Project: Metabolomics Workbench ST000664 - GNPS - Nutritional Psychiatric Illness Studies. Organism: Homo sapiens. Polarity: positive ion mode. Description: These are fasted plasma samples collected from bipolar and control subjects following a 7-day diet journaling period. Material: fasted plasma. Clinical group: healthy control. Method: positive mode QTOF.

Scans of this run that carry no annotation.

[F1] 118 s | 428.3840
* (428.3806,100)
* (411.3118,87)
* (271.1557,77)
* (59.0628,42)
* (156.0390,35)
* (121.0637,18)
* (241.1327,17)
* (240.1398,17)
* (227.1283,12)
* (217.0107,12)
* (305.2517,12)
* (270.1403,11)
* (327.0822,11)
* (411.3397,11)
* (393.3449,11)
* (165.0918,11)
* (209.1218,10)
* (133.0847,8)
* (169.0471,5)
* (89.0600,5)
* (286.1468,5)
* (269.1322,4)

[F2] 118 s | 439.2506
* (319.1941,100)
* (439.2466,18)
* (379.2163,17)
* (337.2050,9)
* (263.1285,4)
* (305.1731,4)
* (320.2033,3)
* (422.3560,3)
* (239.1550,3)
* (161.1290,3)
* (135.0818,2)
* (159.1168,2)

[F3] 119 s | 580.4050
* (522.3546,100)
* (580.3987,23)
* (184.0739,18)
* (504.3373,8)
* (104.1073,2)

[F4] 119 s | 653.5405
* (653.5414,100)
* (59.0624,17)
* (619.4437,10)
* (593.3807,5)
* (595.4470,4)
* (510.3478,3)
* (371.1823,3)
* (253.0890,2)
* (515.4026,2)
* (549.2657,1)
* (532.3338,1)
* (459.2346,1)
* (459.3526,1)
* (259.1785,1)

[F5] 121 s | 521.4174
* (503.4012,100)
* (521.4206,57)
* (401.2037,33)
* (510.3516,30)
* (195.0370,19)
* (467.3841,18)
* (184.0752,13)
* (485.3854,11)
* (461.2198,11)
* (355.2707,8)
* (473.2577,8)
* (503.3247,6)
* (495.2232,6)
* (405.3770,6)
* (357.2832,5)
* (504.2671,5)
* (157.1028,4)
* (510.3727,3)
* (119.0856,3)
* (121.1033,2)
* (104.1108,2)

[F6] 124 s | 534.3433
* (534.3433,100)
* (475.2693,41)
* (474.2726,11)
* (104.1069,3)
* (475.2972,2)
* (105.1094,2)
* (146.9809,2)
* (517.2371,2)
* (411.0769,2)
* (473.2681,2)
* (329.2994,1)
* (327.2850,1)
* (475.2386,1)
* (147.9844,1)

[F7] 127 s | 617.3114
* (532.3359,100)
* (617.3138,46)
* (473.2612,41)
* (104.1092,3)
* (195.0366,3)
* (615.5069,3)
* (339.2595,2)

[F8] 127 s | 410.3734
* (410.3748,100)
* (59.0629,66)
* (149.0233,11)
* (393.2234,6)
* (167.0334,2)
* (393.3389,2)
* (352.3284,2)
* (115.0734,1)

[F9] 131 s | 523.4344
* (523.4331,100)
* (184.0728,47)
* (505.3483,32)
* (505.4233,25)
* (59.0630,16)
* (185.0783,12)
* (104.1078,8)
* (124.9980,4)
* (105.1071,4)
* (340.2937,4)
* (258.1084,3)
* (86.0943,2)
* (446.2744,2)
* (166.0618,2)
* (438.2518,2)
* (373.3159,2)
* (133.0972,2)
* (487.4307,2)

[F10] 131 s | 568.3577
* (568.3613,100)
* (510.3534,66)
* (184.0730,62)
* (59.0629,22)
* (374.3037,10)
* (533.4576,6)
* (492.3564,5)
* (515.4422,4)
* (551.4422,3)
* (104.1092,3)
* (125.0001,3)
* (509.1733,3)
* (509.2004,3)
* (492.3344,2)
* (60.0669,2)
* (453.1268,2)
* (497.4296,2)
* (551.4667,2)
* (166.0660,2)
* (397.0583,1)

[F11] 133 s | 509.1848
* (509.1844,100)
* (453.1178,17)
* (321.0293,8)
* (223.0493,6)
* (397.0598,4)
* (335.1783,3)
* (279.1104,3)
* (104.1096,2)
* (215.1433,2)
* (205.0483,2)
* (147.1172,2)
* (271.2095,1)
* (297.1273,1)
* (184.0738,1)
* (57.0795,1)
* (117.0680,1)
* (147.0168,1)
* (86.0981,1)
* (187.0334,1)

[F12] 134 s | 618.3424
* (618.3422,100)
* (531.2742,25)
* (88.0766,8)
* (119.0846,7)
* (263.1286,6)
* (397.2037,5)
* (133.0629,2)
* (411.1759,2)
* (307.1217,1)
* (558.3479,1)

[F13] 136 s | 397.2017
* (397.1995,100)
* (119.0847,69)
* (296.1981,67)
* (314.2095,22)
* (149.0229,19)
* (295.1984,17)
* (150.0282,16)
* (356.2181,14)
* (380.3340,11)
* (195.0381,10)
* (380.2245,10)
* (313.1969,7)
* (197.1308,6)
* (196.1261,6)
* (279.2213,6)
* (335.2975,5)
* (263.1324,5)
* (195.1321,5)
* (250.0801,5)
* (135.0806,5)
* (379.3074,4)
* (91.0596,4)

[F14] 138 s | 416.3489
* (296.1989,100)
* (416.3502,79)
* (59.0628,55)
* (356.2207,30)
* (314.2103,30)
* (295.1916,27)
* (355.2096,10)
* (313.2059,9)
* (399.2574,9)
* (381.3156,9)
* (399.3441,8)
* (356.2411,6)
* (353.3353,5)
* (399.2364,4)
* (325.2083,4)
* (297.1958,3)
* (279.2137,3)
* (120.0874,3)
* (123.0821,2)
* (119.0827,2)

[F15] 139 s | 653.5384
* (653.5429,100)
* (59.0633,11)
* (552.4383,10)
* (295.1954,5)
* (296.2018,5)
* (313.2039,3)
* (612.4670,2)
* (551.4265,2)
* (593.2227,1)
* (355.2099,1)
* (314.2076,1)
* (356.2177,1)
* (570.4562,1)
* (489.2249,1)
* (651.4648,1)
* (459.3409,1)
* (123.0969,1)

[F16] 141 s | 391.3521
* (391.3529,100)
* (59.0623,67)
* (149.0225,66)
* (167.0323,8)
* (195.0364,6)
* (196.0387,6)
* (197.0406,5)
* (116.9684,5)
* (279.1598,4)
* (373.0701,3)
* (356.2820,3)
* (71.0871,2)
* (113.1330,2)
* (281.1859,2)
* (359.2031,2)
* (261.1462,2)
* (121.0289,1)
* (251.0451,1)
* (295.1964,1)

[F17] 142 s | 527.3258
* (195.0351,100)
* (527.3331,22)
* (510.1841,18)
* (116.9670,14)
* (327.2030,9)
* (184.0727,8)
* (328.1988,7)
* (186.0773,6)
* (185.0750,4)
* (509.3684,4)
* (510.4018,3)
* (133.0848,3)
* (134.9780,2)
* (59.0620,2)
* (454.1309,2)
* (446.4143,2)

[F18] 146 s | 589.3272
* (589.3234,100)
* (59.0633,15)
* (531.2769,2)
* (395.0771,1)
* (201.0429,1)
* (546.3508,1)
* (587.4415,1)
* (119.0858,1)

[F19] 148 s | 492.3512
* (475.2955,100)
* (363.1701,91)
* (433.2748,40)
* (251.0473,31)
* (419.2343,27)
* (307.1158,26)
* (475.3838,23)
* (307.0997,20)
* (86.0982,20)
* (125.0012,19)
* (439.3642,18)
* (429.3664,10)
* (475.1644,8)
* (475.3251,8)
* (163.0186,8)
* (433.3015,8)
* (59.0663,8)
* (419.2552,8)
* (100.1151,6)
* (195.0326,5)

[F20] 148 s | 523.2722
* (523.2767,100)
* (403.2117,12)
* (59.0629,9)
* (184.0689,5)
* (505.3846,5)
* (505.4466,3)
* (327.2000,3)
* (235.1503,2)
* (104.1075,2)
* (59.0698,1)

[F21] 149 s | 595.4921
* (577.4806,100)
* (595.4891,58)
* (559.4720,53)
* (401.1955,34)
* (560.4740,33)
* (435.3465,24)
* (391.3557,18)
* (405.3765,13)
* (541.4534,8)
* (279.2307,8)
* (523.4496,7)
* (289.0734,5)
* (421.3685,5)
* (293.2422,5)
* (542.4758,5)
* (417.3248,5)
* (277.2114,4)
* (578.4525,4)
* (524.4495,4)
* (133.0996,3)
* (417.3670,3)
* (139.1137,3)

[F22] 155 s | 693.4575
* (693.4527,100)
* (411.0457,37)
* (633.4407,31)
* (217.0179,22)
* (676.3930,11)
* (505.3473,4)
* (525.3715,3)
* (499.3664,2)
* (353.1985,2)
* (633.3897,2)
* (457.3524,2)
* (437.2245,2)
* (635.4432,2)
* (657.4269,1)
* (457.3285,1)
* (634.4313,1)
* (633.3383,1)
* (620.3245,1)
* (655.4177,1)
* (546.2636,1)
* (429.0442,1)
* (499.2745,1)

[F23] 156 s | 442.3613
* (322.2144,100)
* (321.2099,30)
* (382.2324,17)
* (340.2256,17)
* (442.3662,16)
* (59.0623,9)
* (339.2235,7)
* (406.3737,5)
* (389.3371,5)
* (407.3569,5)
* (425.3622,4)
* (323.2151,4)
* (425.2620,3)
* (381.2333,3)
* (407.2319,3)
* (384.3040,3)
* (305.2396,2)
* (382.2633,2)

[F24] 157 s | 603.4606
* (321.2115,100)
* (603.4641,98)
* (339.2214,21)
* (59.0632,9)
* (518.3334,4)
* (395.1821,4)
* (543.2181,3)
* (483.1913,2)

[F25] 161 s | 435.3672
* (239.1462,100)
* (353.2844,68)
* (195.0285,51)
* (417.3299,46)
* (133.0850,45)
* (89.0651,34)
* (104.9919,32)
* (417.3746,28)
* (399.3309,27)
* (149.0254,22)
* (418.3454,19)
* (149.1314,17)
* (217.0176,13)
* (353.2618,13)
* (177.1083,6)
* (159.1138,6)
* (59.0650,3)

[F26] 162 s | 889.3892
* (253.0888,100)
* (195.0367,31)
* (695.3599,31)
* (889.3823,20)
* (59.0624,8)

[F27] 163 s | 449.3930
* (449.3889,100)
* (59.0629,34)
* (396.3592,17)
* (414.3762,8)
* (414.3547,5)
* (396.3406,5)
* (195.0312,2)
* (55.0539,2)
* (163.1481,1)

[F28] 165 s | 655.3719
* (638.3063,100)
* (582.2449,40)
* (526.1834,12)
* (581.2418,10)
* (525.1789,5)
* (637.3040,4)
* (393.0850,3)
* (337.0239,3)
* (394.0893,2)

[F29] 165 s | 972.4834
* (637.3029,100)
* (654.3311,23)
* (581.2391,17)
* (972.4812,16)
* (638.3074,2)
* (525.1805,2)

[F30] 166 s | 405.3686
* (405.3716,100)
* (59.0629,46)
* (387.3154,7)
* (313.2172,6)
* (195.0375,3)
* (195.0533,3)
* (67.0566,1)

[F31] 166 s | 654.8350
* (637.3044,100)
* (581.2429,55)
* (638.3082,53)
* (582.2471,20)
* (525.1796,16)
* (393.0853,6)
* (337.0242,6)
* (526.1844,4)
* (469.1154,3)

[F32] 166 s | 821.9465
* (659.2873,100)
* (637.3020,77)
* (656.8088,21)
* (654.3326,18)
* (581.2368,17)
* (821.9449,9)
* (660.2878,7)
* (353.2621,3)
* (353.2761,2)

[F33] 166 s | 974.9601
* (637.3056,100)
* (659.2920,65)
* (974.9608,58)
* (581.2532,15)
* (654.3286,14)
* (639.3058,9)
* (644.3250,5)
* (644.4673,5)
* (638.3337,5)
* (338.2998,5)
* (581.2278,5)
* (966.4670,4)
* (654.3707,4)
* (643.2909,4)
* (583.2386,3)
* (638.3170,3)

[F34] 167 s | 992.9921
* (637.3188,100)
* (659.2867,83)
* (695.3677,70)
* (662.2963,59)
* (661.2876,56)
* (654.3298,34)
* (581.2260,32)
* (637.2825,21)
* (353.2741,14)
* (661.3989,11)
* (660.2824,11)
* (695.3317,8)
* (662.5009,7)
* (661.3336,4)
* (661.5078,4)
* (660.3140,4)
* (355.3396,3)

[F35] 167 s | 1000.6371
* (364.3440,100)
* (347.3145,63)
* (151.0958,40)
* (637.3047,12)
* (1000.6373,9)
* (835.0507,4)
* (329.2670,2)
* (669.4210,2)
* (133.0844,2)

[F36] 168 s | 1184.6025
* (531.2747,100)
* (1184.6117,51)
* (637.3060,18)
* (854.3154,13)
* (654.3380,11)
* (548.2983,7)
* (411.1802,6)
* (119.0833,5)
* (263.1377,4)
* (397.2006,4)
* (1167.7861,4)
* (1167.8269,4)
* (581.2361,2)
* (548.2755,2)

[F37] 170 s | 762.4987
* (762.5041,100)
* (432.2285,73)
* (295.1958,18)
* (700.5137,10)
* (699.5125,7)
* (369.2331,7)
* (450.2375,6)
* (625.4826,4)
* (607.4622,4)
* (313.2026,4)
* (702.5255,4)
* (387.2410,3)
* (431.2640,2)
* (430.2617,2)
* (626.4749,2)

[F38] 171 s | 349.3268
* (314.2781,100)
* (332.2884,48)
* (240.2397,26)
* (239.2379,6)
* (258.2505,5)
* (57.0722,5)
* (95.0861,4)
* (313.2731,4)
* (71.0871,4)
* (85.1024,2)
* (109.1018,2)

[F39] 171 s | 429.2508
* (429.2508,100)
* (295.1946,98)
* (313.2072,20)
* (369.2292,15)

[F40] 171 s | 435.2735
* (353.2666,100)
* (375.2451,19)
* (104.9930,13)
* (301.2111,10)
* (314.9836,6)
* (116.9690,4)

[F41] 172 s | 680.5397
* (663.4562,100)
* (332.2872,92)
* (333.2926,84)
* (349.3150,78)
* (515.3986,74)
* (314.2791,71)
* (315.2808,61)
* (350.2582,57)
* (331.2813,52)
* (313.2705,50)
* (495.2680,32)
* (551.3258,31)
* (350.3087,27)
* (642.4772,25)
* (184.0673,17)
* (240.2285,15)
* (348.3173,13)
* (607.4149,11)
* (348.3029,10)
* (350.0797,8)
* (607.3654,8)
* (239.2426,7)

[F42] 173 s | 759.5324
* (759.5338,100)
* (429.2511,86)
* (699.5099,35)
* (295.1949,21)
* (369.2312,10)
* (625.4670,10)
* (387.2410,7)
* (313.2047,6)
* (607.4575,5)
* (184.0729,4)
* (371.0566,3)

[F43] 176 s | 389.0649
* (195.0355,100)
* (116.9682,30)
* (371.0544,22)
* (389.0652,8)
* (134.9781,4)
* (329.0055,2)

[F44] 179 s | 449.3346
* (59.0626,100)
* (195.0360,10)
* (116.9679,5)
* (388.9834,5)
* (255.1025,4)
* (431.3456,3)
* (414.3253,3)
* (253.0789,3)
* (195.0436,2)

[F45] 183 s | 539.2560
* (539.2540,100)
* (159.0812,49)
* (483.1873,37)
* (522.4217,35)
* (184.0745,21)
* (477.2540,12)
* (504.4046,11)
* (175.0149,11)
* (231.0745,11)
* (504.4204,10)
* (107.0475,9)
* (131.0868,8)
* (185.0735,8)
* (522.4451,6)
* (521.3908,6)
* (253.1261,5)
* (223.1701,5)
* (371.0708,5)
* (144.0510,4)
* (522.3961,4)
* (129.0743,4)
* (225.0595,4)

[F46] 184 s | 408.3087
* (250.1781,100)
* (408.3077,75)
* (221.1746,64)
* (266.1717,34)
* (149.0241,21)
* (362.3030,21)
* (406.2924,18)
* (81.0201,12)
* (178.1196,8)
* (206.1499,8)
* (248.1618,7)
* (220.1665,7)
* (192.1362,7)
* (391.2807,7)
* (164.1040,6)
* (195.1221,6)
* (150.0892,5)
* (94.0273,5)
* (222.1824,5)
* (391.3432,4)
* (278.2090,4)
* (167.0330,4)

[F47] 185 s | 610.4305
* (610.4302,100)
* (417.3735,83)
* (151.0755,41)
* (557.3806,21)
* (482.3748,19)
* (575.4670,6)
* (441.3799,6)
* (593.4786,6)
* (593.4121,5)
* (593.3826,4)
* (355.0687,4)
* (175.0808,3)
* (557.4653,3)
* (434.3720,3)
* (277.2191,3)
* (575.4449,2)
* (416.2135,2)
* (539.4743,2)
* (539.3760,2)
* (400.9839,2)
* (513.3898,2)
* (247.0997,2)

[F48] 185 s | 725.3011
* (195.0357,100)
* (725.2936,16)
* (621.0441,13)
* (725.3094,13)
* (663.4620,12)
* (116.9659,11)
* (381.2850,4)
* (427.0153,3)

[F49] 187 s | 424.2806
* (424.2792,100)
* (239.1485,34)
* (237.1436,26)
* (407.3262,23)
* (266.1560,14)
* (149.0214,8)
* (407.3566,8)
* (364.1929,7)
* (153.0025,7)
* (133.0943,5)
* (407.2685,4)
* (174.1459,4)
* (383.2470,4)
* (149.0339,4)
* (117.0709,4)
* (96.9978,2)
* (89.0647,2)
* (323.2245,2)
* (89.0574,2)

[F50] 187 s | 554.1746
* (371.1006,100)
* (355.0719,72)
* (223.0635,37)
* (281.0504,25)
* (554.1747,22)
* (266.9986,14)
* (207.0329,13)
* (297.0840,10)
* (519.1445,10)
* (265.0168,8)
* (341.0146,6)
* (537.1461,5)
* (73.0492,5)
* (225.0436,4)
* (285.0075,3)
* (268.9779,2)
* (149.0432,2)
* (315.0970,2)

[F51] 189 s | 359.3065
* (342.0922,100)
* (299.0154,43)
* (341.2833,36)
* (177.0925,19)
* (247.2391,18)
* (341.3133,15)
* (153.0670,7)
* (267.2659,7)
* (87.0483,3)

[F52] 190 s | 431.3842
* (237.0830,100)
* (195.0355,68)
* (431.3818,30)
* (116.9670,22)
* (321.2043,11)
* (59.0615,8)
* (244.1861,5)
* (173.1387,4)
* (134.9742,2)
* (228.1971,2)

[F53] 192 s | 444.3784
* (444.3806,100)
* (59.0629,71)
* (310.2139,11)
* (309.2097,3)
* (100.1132,3)
* (328.2229,3)
* (324.2264,3)
* (384.2473,3)
* (409.3635,2)
* (381.3691,2)
* (427.3131,1)

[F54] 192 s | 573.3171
* (573.3159,100)
* (217.0192,74)
* (195.0355,35)
* (161.1320,33)
* (411.0418,15)
* (119.0851,12)
* (556.3160,9)
* (133.1002,8)
* (379.2729,8)
* (411.1601,6)
* (397.2054,6)
* (513.1900,5)
* (116.9708,5)
* (175.1074,4)
* (439.2433,3)
* (379.3016,3)
* (133.0634,3)
* (555.4409,3)
* (321.2574,2)
* (532.2139,2)
* (532.2530,2)
* (277.2077,2)

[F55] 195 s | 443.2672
* (323.2236,100)
* (309.2103,75)
* (443.2667,64)
* (383.2476,31)
* (341.2375,23)
* (327.2210,12)
* (324.2273,5)
* (401.2541,2)

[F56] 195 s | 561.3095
* (217.0168,100)
* (561.3103,29)
* (367.2809,11)

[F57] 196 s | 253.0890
* (195.0365,100)
* (116.9681,66)
* (59.0629,37)
* (253.0906,11)
* (134.9770,7)
* (114.9523,3)
* (88.9372,3)
* (152.9902,2)

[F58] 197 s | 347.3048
* (329.2972,100)
* (287.2171,43)
* (347.3060,41)
* (116.9645,16)
* (195.0363,15)
* (328.2870,13)
* (254.2609,12)
* (237.0819,11)
* (153.1366,9)
* (67.0565,9)
* (86.1058,7)
* (330.2654,7)
* (111.0911,4)
* (57.0700,3)

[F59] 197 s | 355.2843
* (355.2810,100)
* (95.0860,8)
* (103.0823,7)
* (165.0619,4)

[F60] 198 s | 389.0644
* (195.0354,100)
* (116.9681,30)
* (371.0551,23)
* (329.2423,8)
* (389.0659,7)
* (134.9776,4)
* (329.0057,3)
